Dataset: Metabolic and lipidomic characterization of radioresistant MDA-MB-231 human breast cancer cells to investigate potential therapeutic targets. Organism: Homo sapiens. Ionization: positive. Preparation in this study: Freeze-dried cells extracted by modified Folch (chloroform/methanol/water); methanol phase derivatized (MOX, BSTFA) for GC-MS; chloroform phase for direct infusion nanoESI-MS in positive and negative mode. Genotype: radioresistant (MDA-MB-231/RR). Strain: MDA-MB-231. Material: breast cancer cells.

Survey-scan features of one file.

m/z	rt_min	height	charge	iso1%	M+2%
798.3	0.93	2.5e4	-	-	-
628.7	0.93	2.1e4	-	-	-
733.6	0.93	3.2e4	-	-	-
831.0	0.93	2.4e4	-	-	-
792.5	0.93	2.2e4	-	-	-
810.5	0.93	2.9e4	-	-	-
614.1	0.93	2.5e4	-	-	-
774.7	0.93	2.4e4	-	-	-
1034.0	0.93	2.0e4	-	-	-
782.7	0.93	3.2e4	-	-	-
720.7	0.94	3.8e4	-	-	-
832.2	0.94	3.0e4	-	-	-
814.0	0.94	2.6e4	-	-	-
1039.5	0.94	2.3e4	-	-	-
684.0	0.94	2.1e4	-	-	-
693.3	0.94	2.1e4	-	-	-
595.8	0.94	3.5e4	-	-	-
734.5	0.94	3.1e4	-	-	-
834.2	0.94	2.8e4	-	-	-
1026.4	0.94	2.6e4	-	-	-
811.1	0.94	2.5e4	-	-	-
1035.8	0.94	2.3e4	-	-	-
606.8	0.94	2.2e4	-	-	-
640.0	0.94	2.2e4	-	-	-
772.7	0.94	2.1e4	-	-	-
1044.7	0.94	2.0e4	-	-	-
592.6	0.94	4.0e4	-	-	-
895.2	0.94	2.8e4	1	78	-
985.3	0.94	2.6e4	-	-	-
508.6	0.94	3.2e4	-	-	-
808.7	0.94	2.8e4	-	-	-
825.6	0.94	2.6e4	-	-	-
796.0	0.94	2.4e4	-	-	-
627.9	0.94	2.4e4	-	-	-
617.1	0.94	2.0e4	-	-	-
820.8	0.94	3.2e4	-	-	-
1042.1	0.94	2.3e4	-	-	-
824.5	0.94	2.1e4	-	-	-
639.3	0.94	2.1e4	-	-	-
685.0	0.94	2.1e4	-	-	-
